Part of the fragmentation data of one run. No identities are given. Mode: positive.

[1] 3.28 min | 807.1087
(216.227, 234)
(238.041, 207)
(253.048, 548)
(254.043, 202)
(257.889, 202)
(265.949, 207)
(281.039, 255)
(309.042, 266)
(324.142, 218)
(335.001, 356)
(337.030, 372)
(344.992, 468)
(347.040, 282)
(354.691, 218)
(361.979, 255)
(362.978, 378)
(370.967, 330)
(378.989, 362)
(380.972, 447)
(389.992, 271)
(390.975, 271)
(418.773, 239)
(435.010, 798)
(435.996, 314)
(436.023, 223)
(437.007, 702)
(437.013, 1000)
(520.788, 340)

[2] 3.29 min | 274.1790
(90.033, 362)
(143.033, 351)
(156.081, 532)
(164.952, 468)
(171.107, 309)
(180.919, 596)
(182.087, 564)
(184.112, 404)
(185.120, 1000)
(186.112, 298)
(189.070, 192)
(198.123, 500)
(200.103, 330)
(216.942, 372)
(232.163, 468)
(234.949, 351)
(266.839, 351)
(269.806, 192)
(269.884, 394)
(274.176, 681)

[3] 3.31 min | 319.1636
(56.998, 212)
(103.054, 145)
(105.035, 202)
(105.068, 451)
(107.053, 158)
(119.048, 158)
(120.986, 151)
(122.067, 145)
(135.078, 842)
(136.046, 182)
(147.082, 269)
(148.054, 269)
(159.044, 172)
(163.043, 148)
(163.075, 1000)
(178.096, 670)
(197.079, 192)
(200.069, 148)
(202.166, 172)
(231.091, 148)
(231.936, 529)
(232.948, 148)
(246.960, 495)
(247.968, 158)
(274.954, 609)
(276.973, 933)
(289.980, 465)
(305.005, 202)

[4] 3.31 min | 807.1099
(79.033, 363)
(84.975, 218)
(191.027, 224)
(219.092, 782)
(242.081, 352)
(255.033, 235)
(288.279, 235)
(316.972, 262)
(334.994, 302)
(336.994, 296)
(346.996, 207)
(362.989, 201)
(380.986, 262)
(382.000, 218)
(389.968, 207)
(390.995, 218)
(418.004, 251)
(418.997, 218)
(433.047, 279)
(435.015, 1000)
(436.017, 251)
(436.978, 207)
(437.020, 776)
(437.066, 235)
(437.998, 274)
(439.850, 207)
(491.805, 212)
(647.757, 235)

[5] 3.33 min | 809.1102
(132.996, 183)
(201.866, 188)
(219.085, 409)
(253.050, 481)
(254.058, 202)
(255.052, 226)
(281.036, 188)
(302.796, 216)
(309.022, 202)
(324.676, 240)
(334.999, 202)
(344.992, 279)
(345.999, 192)
(346.987, 250)
(348.994, 216)
(355.076, 212)
(371.978, 221)
(378.984, 409)
(379.993, 192)
(380.982, 351)
(388.994, 207)
(419.001, 202)
(435.016, 1000)
(436.017, 442)
(437.010, 683)
(438.010, 197)
(620.844, 192)
(629.219, 197)

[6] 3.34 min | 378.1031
(144.045, 24)
(145.045, 15)
(162.051, 13)
(165.010, 13)
(166.014, 12)
(169.008, 12)
(190.063, 11)
(216.068, 10)
(217.076, 18)
(218.081, 60)
(219.086, 52)
(245.071, 23)
(246.076, 68)
(247.080, 59)
(248.082, 12)
(254.037, 11)
(255.046, 42)
(256.051, 25)
(281.043, 37)
(282.044, 53)
(283.044, 1000)
(284.046, 889)
(285.049, 108)
(301.054, 11)
(302.058, 15)
(376.090, 12)

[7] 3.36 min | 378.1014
(53.081, 50)
(69.098, 44)
(99.100, 46)
(132.047, 44)
(135.936, 53)
(144.044, 49)
(163.061, 44)
(165.008, 50)
(190.065, 45)
(191.069, 44)
(192.073, 94)
(218.079, 122)
(219.086, 89)
(222.076, 45)
(239.052, 59)
(245.073, 59)
(246.074, 68)
(247.082, 189)
(255.041, 129)
(256.057, 89)
(260.263, 49)
(281.044, 50)
(282.048, 143)
(283.000, 49)
(283.043, 1000)
(284.047, 825)
(285.049, 138)
(303.049, 46)

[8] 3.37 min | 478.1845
(111.096, 448)
(113.107, 1000)
(116.110, 338)
(127.121, 684)
(128.102, 360)
(132.964, 397)
(185.044, 346)
(196.034, 603)
(197.040, 713)
(198.936, 397)
(212.030, 397)
(213.031, 353)
(228.022, 934)
(229.031, 566)
(229.915, 375)
(236.018, 368)
(260.999, 375)
(268.056, 338)
(269.982, 360)
(282.971, 419)
(295.201, 346)
(304.052, 360)
(307.983, 382)
(311.925, 338)
(323.229, 375)
(339.048, 368)
(360.071, 390)
(461.183, 463)

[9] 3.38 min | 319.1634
(89.059, 181)
(91.056, 184)
(105.070, 308)
(107.044, 174)
(117.062, 187)
(122.072, 314)
(132.061, 204)
(135.045, 171)
(135.079, 565)
(147.080, 391)
(148.050, 311)
(150.069, 475)
(158.092, 194)
(163.073, 592)
(165.064, 171)
(178.096, 642)
(180.066, 214)
(214.087, 197)
(216.955, 207)
(231.048, 177)
(231.934, 171)
(246.852, 167)
(246.957, 435)
(256.950, 167)
(274.955, 997)
(276.970, 1000)
(289.979, 893)
(305.003, 294)

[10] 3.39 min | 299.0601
(91.928, 96)
(105.954, 116)
(119.085, 104)
(136.083, 137)
(138.951, 137)
(143.929, 27)
(160.065, 119)
(175.004, 131)
(190.076, 158)
(196.072, 125)
(217.065, 75)
(218.078, 152)
(229.089, 116)
(244.073, 75)
(245.074, 116)
(246.073, 140)
(247.086, 236)
(253.047, 51)
(269.041, 137)
(281.046, 1000)
(282.053, 304)
(283.048, 311)
(291.071, 84)

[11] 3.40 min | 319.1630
(87.861, 142)
(103.055, 254)
(105.031, 296)
(105.068, 285)
(115.058, 154)
(119.052, 142)
(120.059, 212)
(122.071, 221)
(133.067, 187)
(135.079, 724)
(135.103, 156)
(148.051, 316)
(149.924, 142)
(150.063, 327)
(163.075, 972)
(178.099, 1000)
(179.130, 159)
(185.066, 176)
(216.950, 198)
(231.938, 240)
(232.948, 235)
(246.963, 584)
(263.058, 140)
(264.970, 187)
(274.954, 894)
(276.971, 844)
(289.979, 606)
(305.005, 279)

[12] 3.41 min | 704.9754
(242.010, 326)
(257.046, 312)
(260.013, 375)
(262.952, 312)
(270.009, 340)
(318.146, 271)
(320.018, 403)
(322.035, 340)
(326.889, 312)
(341.240, 278)
(349.135, 278)
(352.913, 285)
(353.885, 264)
(359.230, 299)
(366.897, 340)
(368.933, 465)
(373.920, 299)
(378.773, 396)
(381.929, 257)
(382.937, 264)
(383.949, 1000)
(385.926, 299)
(385.952, 528)
(385.982, 375)
(394.688, 347)
(401.963, 410)
(403.960, 826)
(537.855, 306)

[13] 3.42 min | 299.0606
(78.072, 260)
(95.082, 260)
(118.092, 260)
(144.154, 218)
(155.148, 315)
(163.013, 236)
(165.080, 273)
(177.053, 309)
(184.109, 176)
(199.035, 182)
(199.141, 291)
(201.183, 315)
(201.923, 260)
(217.066, 176)
(218.078, 370)
(219.091, 230)
(220.058, 188)
(228.021, 309)
(228.078, 260)
(235.084, 249)
(239.022, 182)
(245.076, 376)
(246.083, 497)
(252.048, 267)
(273.029, 182)
(281.045, 1000)
(282.039, 212)
(283.056, 327)

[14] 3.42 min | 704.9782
(156.948, 489)
(201.867, 564)
(212.997, 489)
(227.001, 468)
(258.046, 479)
(259.019, 436)
(313.189, 415)
(320.009, 745)
(339.214, 415)
(351.897, 415)
(353.919, 660)
(366.909, 564)
(368.927, 734)
(370.923, 798)
(383.946, 724)
(385.952, 1000)
(386.950, 596)
(399.952, 564)
(401.960, 840)
(402.959, 511)
(409.946, 532)
(411.939, 447)
(426.816, 415)
(463.212, 447)
(488.145, 415)
(500.433, 479)
(533.718, 426)
(663.337, 436)

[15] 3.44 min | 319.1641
(103.060, 219)
(105.032, 472)
(105.072, 249)
(117.065, 182)
(120.053, 210)
(123.086, 99)
(135.047, 107)
(135.081, 837)
(138.841, 114)
(145.191, 101)
(147.079, 232)
(149.062, 107)
(149.071, 129)
(150.068, 105)
(163.075, 762)
(177.087, 109)
(178.037, 122)
(178.097, 451)
(199.026, 99)
(228.096, 109)
(231.943, 152)
(232.947, 112)
(246.962, 597)
(248.975, 206)
(274.955, 1000)
(276.972, 556)
(289.979, 835)
(305.001, 271)

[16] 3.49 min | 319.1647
(51.042, 99)
(91.054, 106)
(101.954, 99)
(103.051, 106)
(105.069, 286)
(117.030, 99)
(119.049, 144)
(120.058, 137)
(121.066, 131)
(131.050, 99)
(132.054, 109)
(135.082, 432)
(147.076, 162)
(148.048, 130)
(149.064, 179)
(163.075, 980)
(164.084, 97)
(165.884, 100)
(178.097, 567)
(185.044, 99)
(216.951, 119)
(231.932, 155)
(233.761, 100)
(246.960, 1000)
(274.955, 629)
(276.970, 671)
(289.980, 851)
(305.002, 162)

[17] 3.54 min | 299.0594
(91.990, 84)
(113.995, 80)
(121.065, 95)
(143.936, 82)
(162.011, 73)
(191.069, 84)
(200.951, 124)
(216.977, 91)
(217.077, 93)
(218.077, 215)
(226.035, 87)
(237.025, 76)
(238.151, 82)
(244.039, 75)
(245.075, 100)
(246.076, 206)
(250.136, 76)
(253.058, 113)
(254.182, 75)
(257.867, 76)
(263.041, 104)
(264.046, 87)
(280.152, 76)
(281.043, 1000)
(281.937, 80)
(282.047, 160)
(283.039, 248)
(295.190, 100)

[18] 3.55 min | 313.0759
(47.938, 260)
(98.997, 230)
(109.099, 267)
(116.052, 212)
(117.086, 285)
(117.101, 115)
(123.077, 315)
(139.083, 273)
(142.094, 352)
(163.015, 267)
(174.138, 267)
(179.077, 176)
(190.062, 267)
(214.041, 224)
(216.066, 200)
(227.072, 273)
(245.066, 194)
(246.720, 55)
(247.120, 230)
(247.935, 188)
(249.885, 242)
(251.887, 218)
(258.897, 194)
(260.054, 146)
(281.043, 1000)
(282.041, 170)
(283.078, 170)

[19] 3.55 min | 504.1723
(62.908, 276)
(105.997, 309)
(108.062, 260)
(135.077, 232)
(149.055, 182)
(150.066, 171)
(152.172, 298)
(163.074, 276)
(178.096, 392)
(231.082, 243)
(246.955, 503)
(248.977, 249)
(262.916, 199)
(272.838, 293)
(275.980, 309)
(276.969, 779)
(277.980, 249)
(279.919, 177)
(289.981, 746)
(305.002, 1000)
(305.995, 199)
(322.036, 260)
(322.863, 193)
(341.236, 238)
(368.890, 282)
(395.423, 265)
(396.885, 182)
(450.284, 182)

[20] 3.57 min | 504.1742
(97.893, 74)
(98.120, 113)
(108.050, 82)
(120.053, 99)
(136.080, 107)
(150.066, 92)
(154.845, 92)
(163.077, 193)
(163.099, 101)
(178.097, 417)
(208.021, 105)
(215.055, 74)
(221.084, 76)
(248.976, 84)
(274.953, 115)
(274.977, 96)
(276.971, 376)
(277.010, 105)
(289.976, 382)
(305.002, 1000)
(306.003, 189)
(307.012, 150)
(307.141, 76)
(319.162, 109)
(322.034, 255)
(386.979, 80)
(472.761, 78)
(501.270, 88)

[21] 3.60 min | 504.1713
(84.100, 126)
(105.026, 105)
(112.084, 91)
(121.067, 119)
(133.109, 89)
(135.075, 245)
(135.102, 93)
(136.083, 91)
(149.060, 93)
(150.066, 111)
(158.187, 111)
(163.072, 358)
(178.100, 516)
(224.130, 97)
(246.968, 223)
(249.978, 89)
(265.806, 105)
(274.162, 126)
(274.949, 233)
(276.968, 804)
(277.977, 156)
(289.977, 152)
(304.055, 89)
(305.002, 1000)
(306.007, 186)
(306.078, 107)
(322.029, 200)
(331.059, 97)

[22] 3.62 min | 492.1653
(61.941, 200)
(79.017, 224)
(91.985, 241)
(101.108, 1000)
(186.933, 204)
(196.030, 184)
(197.039, 583)
(198.025, 204)
(200.179, 188)
(213.031, 302)
(214.038, 184)
(214.042, 257)
(228.027, 339)
(228.999, 204)
(229.020, 229)
(239.095, 184)
(245.290, 241)
(261.000, 433)
(268.327, 192)
(283.045, 200)
(290.990, 184)
(304.045, 939)
(305.043, 184)
(360.090, 224)
(368.033, 314)
(408.186, 196)
(423.065, 220)
(474.147, 371)

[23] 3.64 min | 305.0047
(85.024, 229)
(90.044, 216)
(103.050, 233)
(105.031, 412)
(105.070, 425)
(119.050, 363)
(120.055, 820)
(133.028, 249)
(135.080, 1000)
(147.040, 216)
(147.079, 331)
(148.046, 326)
(149.056, 188)
(151.069, 204)
(163.071, 465)
(178.026, 192)
(178.098, 208)
(227.234, 269)
(228.141, 212)
(233.944, 220)
(245.836, 216)
(246.960, 473)
(247.962, 273)
(248.932, 229)
(257.921, 204)
(274.955, 771)
(276.969, 469)
(289.982, 245)

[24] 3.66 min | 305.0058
(103.052, 148)
(105.034, 291)
(105.070, 168)
(115.054, 89)
(117.066, 121)
(120.056, 123)
(121.065, 112)
(122.071, 113)
(135.080, 1000)
(147.043, 126)
(147.080, 177)
(148.051, 229)
(149.060, 129)
(150.065, 210)
(163.075, 253)
(178.098, 237)
(203.877, 86)
(216.945, 124)
(231.936, 292)
(232.940, 110)
(246.960, 572)
(248.941, 110)
(274.953, 853)
(275.956, 178)
(276.968, 316)
(277.972, 121)
(289.978, 397)
(290.989, 117)

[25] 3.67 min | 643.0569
(59.085, 30)
(79.005, 28)
(135.079, 66)
(138.007, 31)
(149.900, 29)
(150.067, 74)
(163.075, 111)
(178.097, 213)
(179.098, 111)
(208.944, 29)
(246.961, 91)
(248.977, 64)
(253.298, 33)
(257.018, 29)
(263.158, 31)
(270.283, 28)
(276.971, 406)
(277.975, 70)
(289.979, 247)
(303.056, 29)
(305.002, 1000)
(306.005, 242)
(308.015, 31)
(322.027, 246)
(322.363, 32)
(323.026, 33)
(397.111, 30)
(408.182, 33)

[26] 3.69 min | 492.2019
(98.083, 274)
(99.091, 240)
(112.099, 425)
(113.107, 978)
(114.116, 581)
(127.121, 955)
(128.127, 307)
(138.110, 262)
(178.079, 229)
(178.106, 257)
(197.036, 291)
(212.030, 335)
(213.035, 235)
(225.041, 235)
(228.025, 419)
(229.041, 324)
(233.050, 251)
(252.994, 257)
(261.004, 1000)
(262.011, 251)
(281.040, 257)
(339.078, 257)
(354.860, 318)
(360.081, 279)
(443.147, 251)
(460.176, 542)
(461.168, 525)
(461.205, 296)

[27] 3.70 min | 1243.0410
(163.081, 232)
(178.092, 250)
(184.228, 281)
(194.778, 342)
(226.958, 250)
(269.750, 342)
(276.972, 372)
(277.980, 207)
(297.806, 274)
(305.001, 1000)
(318.725, 293)
(319.160, 415)
(322.023, 329)
(323.039, 366)
(364.121, 250)
(386.177, 195)
(408.172, 494)
(494.281, 201)
(558.099, 262)
(635.717, 201)
(707.086, 195)
(719.984, 219)
(823.245, 195)
(1011.337, 213)
(1015.158, 238)
(1034.259, 256)
(1091.981, 244)
(1184.750, 213)

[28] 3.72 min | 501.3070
(140.962, 214)
(163.076, 324)
(171.043, 203)
(178.098, 1000)
(180.067, 253)
(198.059, 302)
(200.063, 231)
(226.072, 242)
(244.111, 236)
(246.964, 187)
(258.115, 258)
(260.116, 247)
(263.174, 275)
(274.960, 319)
(276.970, 225)
(289.982, 374)
(304.999, 533)
(308.203, 302)
(311.117, 192)
(319.161, 335)
(320.162, 258)
(321.160, 209)
(322.024, 220)
(322.864, 231)
(324.859, 242)
(338.883, 214)
(339.268, 187)
(455.172, 198)

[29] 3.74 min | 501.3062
(91.056, 253)
(150.068, 235)
(153.945, 241)
(164.957, 333)
(169.938, 271)
(180.069, 481)
(185.044, 247)
(199.900, 247)
(200.063, 1000)
(201.073, 352)
(220.084, 241)
(228.097, 457)
(244.098, 302)
(258.111, 506)
(259.114, 673)
(276.971, 290)
(289.988, 228)
(304.998, 426)
(305.021, 358)
(315.065, 228)
(317.990, 278)
(319.159, 519)
(336.195, 315)
(379.114, 271)
(418.802, 253)
(454.004, 315)
(462.774, 265)
(481.461, 241)

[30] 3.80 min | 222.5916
(50.984, 257)
(54.076, 273)
(93.969, 235)
(101.104, 208)
(101.954, 214)
(113.941, 198)
(136.008, 187)
(137.961, 230)
(138.963, 241)
(147.028, 214)
(149.017, 257)
(151.035, 203)
(152.949, 219)
(156.943, 289)
(176.056, 283)
(177.077, 251)
(185.047, 214)
(195.089, 278)
(197.044, 278)
(202.064, 203)
(203.081, 219)
(203.101, 321)
(208.026, 203)
(210.050, 219)
(211.052, 257)
(213.046, 214)
(215.070, 278)
(221.040, 1000)

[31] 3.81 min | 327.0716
(60.915, 92)
(109.991, 51)
(152.956, 177)
(162.969, 129)
(190.054, 163)
(196.772, 139)
(198.880, 136)
(201.058, 136)
(218.078, 102)
(218.143, 54)
(225.076, 88)
(230.927, 41)
(232.949, 102)
(246.079, 136)
(247.822, 146)
(253.057, 136)
(254.042, 136)
(281.044, 1000)
(282.050, 112)
(283.037, 248)
(287.698, 61)

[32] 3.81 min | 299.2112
(145.080, 263)
(148.005, 200)
(153.933, 216)
(165.021, 200)
(168.081, 232)
(168.103, 221)
(182.091, 174)
(183.101, 405)
(184.110, 421)
(185.117, 679)
(196.102, 174)
(197.114, 263)
(198.127, 211)
(199.135, 405)
(212.117, 226)
(212.141, 1000)
(213.143, 232)
(215.082, 200)
(228.114, 232)
(237.032, 232)
(238.158, 189)
(239.166, 174)
(241.131, 200)
(242.146, 184)
(245.072, 195)
(254.157, 253)
(254.193, 179)
(256.118, 216)

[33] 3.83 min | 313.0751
(110.085, 28)
(115.083, 27)
(116.047, 44)
(144.045, 80)
(144.159, 29)
(145.047, 37)
(174.999, 27)
(191.064, 43)
(195.005, 43)
(201.053, 27)
(216.942, 29)
(217.074, 47)
(218.083, 289)
(219.079, 55)
(245.071, 84)
(246.076, 313)
(247.081, 46)
(251.040, 39)
(252.043, 68)
(253.055, 92)
(255.054, 53)
(270.021, 29)
(278.059, 43)
(280.040, 119)
(281.046, 1000)
(282.046, 231)
(283.045, 262)
(284.048, 111)

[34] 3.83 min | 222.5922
(45.018, 228)
(100.938, 228)
(101.106, 480)
(101.120, 354)
(101.944, 378)
(104.016, 394)
(105.064, 386)
(118.023, 307)
(123.064, 346)
(130.072, 323)
(136.960, 323)
(139.043, 307)
(149.097, 283)
(153.075, 386)
(162.964, 283)
(165.052, 370)
(178.085, 354)
(181.067, 307)
(190.076, 260)
(191.088, 299)
(195.095, 220)
(197.043, 339)
(199.869, 276)
(208.031, 331)
(209.042, 260)
(210.044, 362)
(211.051, 236)
(221.040, 1000)

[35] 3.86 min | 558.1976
(99.045, 571)
(113.051, 539)
(125.106, 527)
(130.088, 428)
(159.054, 505)
(185.017, 472)
(256.874, 583)
(271.072, 483)
(283.078, 450)
(306.051, 439)
(320.002, 428)
(321.077, 791)
(333.057, 670)
(336.053, 439)
(337.080, 517)
(351.081, 780)
(351.821, 472)
(356.857, 439)
(359.327, 571)
(360.063, 1000)
(362.087, 439)
(367.072, 747)
(376.099, 648)
(377.086, 439)
(415.144, 483)
(451.844, 450)
(480.500, 714)
(496.402, 472)

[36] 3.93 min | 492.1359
(167.042, 111)
(186.009, 115)
(190.931, 137)
(193.068, 146)
(198.039, 146)
(212.138, 150)
(224.202, 124)
(246.083, 140)
(250.200, 86)
(252.042, 178)
(261.041, 118)
(264.244, 146)
(280.036, 86)
(281.044, 1000)
(282.049, 268)
(283.046, 277)
(283.977, 80)
(296.180, 115)
(321.075, 111)
(333.224, 105)
(354.065, 115)
(384.068, 105)
(387.437, 115)
(395.028, 124)
(402.093, 86)
(416.106, 73)
(419.140, 102)
(455.941, 121)

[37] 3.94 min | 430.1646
(91.056, 346)
(97.076, 294)
(122.070, 309)
(130.145, 250)
(136.061, 456)
(137.062, 441)
(213.130, 228)
(221.025, 250)
(234.047, 316)
(235.061, 221)
(237.069, 272)
(238.893, 257)
(253.025, 309)
(254.093, 353)
(254.139, 1000)
(255.157, 272)
(273.124, 338)
(289.975, 346)
(293.054, 316)
(293.951, 243)
(304.038, 235)
(322.982, 243)
(337.090, 302)
(344.084, 390)
(354.084, 360)
(367.074, 213)
(370.085, 228)
(410.199, 198)

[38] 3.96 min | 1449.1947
(52.935, 32)
(113.073, 39)
(122.081, 32)
(130.087, 63)
(152.893, 29)
(154.838, 49)
(210.096, 31)
(211.781, 43)
(247.838, 43)
(279.061, 33)
(285.747, 29)
(290.708, 40)
(307.990, 38)
(320.818, 34)
(321.075, 1000)
(322.078, 431)
(323.084, 91)
(363.085, 349)
(364.084, 110)
(374.409, 39)
(381.096, 39)
(385.084, 32)
(404.067, 49)
(422.092, 29)
(425.082, 30)
(439.087, 39)
(528.172, 34)
(550.171, 81)

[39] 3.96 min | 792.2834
(113.059, 19)
(130.085, 31)
(148.098, 14)
(156.100, 34)
(166.988, 10)
(226.048, 10)
(306.051, 86)
(307.058, 11)
(320.095, 12)
(321.074, 1000)
(322.078, 208)
(323.082, 49)
(363.084, 275)
(364.087, 74)
(365.099, 18)
(554.193, 11)

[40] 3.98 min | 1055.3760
(113.060, 17)
(130.086, 34)
(131.088, 14)
(148.098, 17)
(156.102, 38)
(306.053, 20)
(321.075, 1000)
(322.079, 220)
(323.081, 29)
(363.085, 360)
(364.089, 64)
(365.092, 21)
(381.097, 35)

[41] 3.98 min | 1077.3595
(87.035, 27)
(130.089, 34)
(152.070, 71)
(321.076, 171)
(322.083, 35)
(342.047, 193)
(343.057, 1000)
(344.059, 284)
(345.057, 38)
(360.062, 44)
(361.065, 38)
(363.085, 40)
(364.084, 36)
(385.067, 520)
(386.067, 136)
(387.077, 45)
(403.076, 905)
(404.079, 237)
(405.087, 93)
(421.088, 471)
(422.087, 89)
(423.095, 53)
(550.168, 787)
(551.171, 358)
(552.178, 77)
(553.164, 26)
(566.135, 30)
(568.182, 32)

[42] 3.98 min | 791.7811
(113.059, 10)
(130.086, 36)
(293.076, 14)
(306.051, 40)
(321.076, 1000)
(322.078, 200)
(323.081, 30)
(363.086, 239)
(364.089, 83)
(381.097, 11)

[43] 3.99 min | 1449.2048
(113.062, 51)
(130.085, 56)
(131.091, 51)
(142.952, 35)
(191.886, 32)
(195.148, 31)
(212.179, 30)
(221.072, 30)
(236.052, 35)
(256.932, 44)
(307.051, 42)
(310.016, 28)
(320.202, 30)
(320.797, 29)
(321.074, 1000)
(322.080, 210)
(323.082, 60)
(324.067, 28)
(343.046, 31)
(363.084, 273)
(364.089, 92)
(365.084, 37)
(381.091, 50)
(396.164, 32)
(404.093, 37)
(421.085, 30)
(529.193, 40)
(922.021, 30)

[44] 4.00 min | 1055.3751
(54.078, 26)
(113.057, 57)
(130.083, 42)
(144.025, 24)
(157.105, 27)
(174.115, 28)
(227.096, 26)
(239.277, 23)
(250.928, 23)
(259.160, 23)
(261.839, 33)
(262.226, 28)
(282.035, 26)
(319.938, 32)
(321.007, 24)
(321.075, 1000)
(321.990, 30)
(322.077, 246)
(323.091, 49)
(363.083, 271)
(364.088, 102)
(365.093, 32)
(381.099, 36)
(407.053, 24)
(444.154, 24)
(466.160, 33)
(550.154, 39)
(645.066, 27)

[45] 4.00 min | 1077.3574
(115.036, 229)
(141.845, 239)
(156.099, 209)
(261.836, 269)
(321.073, 403)
(343.057, 458)
(344.072, 368)
(374.902, 209)
(375.060, 204)
(379.029, 199)
(385.071, 682)
(386.069, 512)
(402.057, 239)
(403.077, 512)
(404.083, 214)
(421.090, 363)
(444.194, 244)
(448.981, 214)
(466.172, 239)
(510.106, 219)
(550.172, 1000)
(551.181, 468)
(568.181, 214)
(753.040, 204)
(764.466, 214)
(887.447, 209)
(1021.968, 249)
(1041.788, 219)

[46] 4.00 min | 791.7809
(62.981, 52)
(95.883, 44)
(97.001, 49)
(97.064, 47)
(104.069, 39)
(130.087, 41)
(148.088, 52)
(156.156, 47)
(171.053, 43)
(211.125, 41)
(306.053, 83)
(320.073, 45)
(321.014, 48)
(321.074, 1000)
(322.077, 212)
(323.076, 47)
(324.089, 45)
(335.120, 51)
(343.067, 40)
(356.966, 47)
(363.084, 356)
(364.088, 56)
(398.128, 40)
(402.996, 42)
(438.028, 39)
(511.559, 44)
(722.127, 39)
(790.007, 41)

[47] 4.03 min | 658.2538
(128.075, 1000)
(147.116, 400)
(149.061, 378)
(195.098, 467)
(198.115, 511)
(247.086, 411)
(258.101, 211)
(278.945, 467)
(297.906, 311)
(306.044, 233)
(309.366, 122)
(321.064, 467)
(321.200, 400)
(322.078, 456)
(336.937, 156)
(337.098, 389)
(387.982, 500)
(444.156, 389)
(461.136, 478)
(469.336, 322)
(495.716, 433)
(524.105, 289)
(524.784, 344)
(533.065, 156)
(547.741, 256)
(574.090, 444)

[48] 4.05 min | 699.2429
(121.976, 169)
(140.002, 200)
(143.993, 188)
(162.061, 192)
(164.988, 188)
(179.032, 169)
(210.052, 254)
(211.058, 173)
(219.801, 169)
(251.969, 492)
(262.987, 208)
(263.988, 192)
(276.027, 173)
(289.054, 181)
(290.014, 212)
(292.025, 173)
(308.037, 331)
(320.034, 461)
(322.048, 984)
(323.039, 319)
(324.048, 1000)
(325.943, 231)
(350.032, 312)
(351.098, 169)
(363.050, 169)
(376.982, 165)
(381.078, 377)
(384.075, 165)

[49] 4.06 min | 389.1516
(80.882, 206)
(105.929, 193)
(142.876, 219)
(143.050, 227)
(149.024, 155)
(152.944, 172)
(160.126, 232)
(166.952, 159)
(169.091, 202)
(170.071, 202)
(170.931, 202)
(171.042, 1000)
(172.044, 305)
(180.954, 185)
(184.106, 150)
(196.072, 206)
(199.074, 833)
(200.072, 249)
(230.069, 202)
(257.918, 176)
(274.135, 167)
(300.940, 202)
(309.872, 197)
(318.213, 163)
(318.892, 146)
(327.029, 185)
(332.190, 155)
(360.207, 236)

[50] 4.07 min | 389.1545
(115.053, 179)
(116.057, 161)
(121.043, 44)
(143.049, 197)
(149.021, 172)
(157.020, 179)
(159.849, 139)
(171.042, 1000)
(172.054, 190)
(176.051, 102)
(177.087, 120)
(178.880, 109)
(181.060, 186)
(182.062, 128)
(189.889, 219)
(196.903, 146)
(199.040, 219)
(199.073, 431)
(199.102, 69)
(201.931, 164)
(238.886, 120)
(281.049, 146)
(289.087, 146)
(296.200, 69)
(297.047, 80)
(310.836, 175)
(374.778, 95)

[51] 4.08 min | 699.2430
(93.956, 292)
(121.969, 305)
(149.007, 292)
(178.031, 416)
(210.056, 312)
(249.297, 377)
(251.958, 487)
(252.130, 318)
(253.979, 493)
(263.958, 279)
(264.008, 273)
(278.013, 305)
(284.731, 299)
(290.013, 682)
(292.022, 455)
(292.951, 305)
(306.020, 286)
(308.025, 390)
(309.766, 338)
(319.030, 338)
(320.030, 649)
(321.036, 448)
(322.045, 1000)
(323.016, 325)
(323.043, 708)
(324.045, 740)
(340.045, 318)
(531.089, 331)

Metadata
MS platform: maXis
Run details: extract: methanol; dose: 10 µM; run type: standard
Project: NIH Pharmacologically Active Library
